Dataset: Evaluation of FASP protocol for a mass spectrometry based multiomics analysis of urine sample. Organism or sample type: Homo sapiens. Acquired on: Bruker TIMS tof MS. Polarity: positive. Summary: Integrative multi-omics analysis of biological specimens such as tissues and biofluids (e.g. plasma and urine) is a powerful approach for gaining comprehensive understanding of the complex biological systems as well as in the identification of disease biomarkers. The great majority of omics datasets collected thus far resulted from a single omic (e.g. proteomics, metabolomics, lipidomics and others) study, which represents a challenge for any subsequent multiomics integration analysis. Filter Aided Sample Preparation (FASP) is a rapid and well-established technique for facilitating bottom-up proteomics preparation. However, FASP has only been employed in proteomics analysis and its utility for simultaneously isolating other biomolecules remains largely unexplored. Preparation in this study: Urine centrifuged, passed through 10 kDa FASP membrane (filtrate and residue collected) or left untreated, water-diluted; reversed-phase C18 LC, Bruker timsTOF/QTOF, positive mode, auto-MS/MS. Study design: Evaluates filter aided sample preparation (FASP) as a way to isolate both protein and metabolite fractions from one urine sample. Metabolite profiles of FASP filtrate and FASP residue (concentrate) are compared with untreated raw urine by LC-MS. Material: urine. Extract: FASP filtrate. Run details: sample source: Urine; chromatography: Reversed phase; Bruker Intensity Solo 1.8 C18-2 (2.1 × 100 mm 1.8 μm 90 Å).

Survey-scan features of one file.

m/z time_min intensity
471.097 2.65 3.2e3
46.065 2.65 2.4e3
148.059 2.66 1.8e3
159.074 2.67 3.6e3
122.025 2.67 2.0e3
201.084 2.68 7.5e3
342.143 2.68 5.2e3
220.126 2.68 4.5e3
86.095 2.68 2.1e3
263.129 2.68 2.1e3
259.100 2.70 3.8e3
463.162 2.72 4.4e3
240.092 2.72 3.1e3
370.167 2.76 2.9e3
84.043 2.76 1.9e3
190.069 2.77 1.9e3
159.147 2.78 3.9e3
300.104 2.81 3.4e3
208.059 2.86 2.3e3
221.061 2.87 3.2e3
361.203 2.87 2.0e3
170.090 2.88 2.2e3
156.062 2.89 3.0e3
199.080 2.90 8.3e3
543.098 2.90 2.5e3
171.085 2.91 9.4e3
380.151 2.91 3.0e3
158.127 2.93 2.4e3
153.039 2.94 3.6e3
173.053 2.96 1.8e3
71.059 2.96 4.6e3
147.042 2.96 1.8e3
261.141 3.01 3.0e3
165.052 3.02 9.0e3
132.100 3.02 3.7e3
53.038 3.02 2.2e3
136.074 3.03 7.4e3
249.051 3.03 5.5e3
119.047 3.03 3.2e3
231.157 3.03 3.0e3
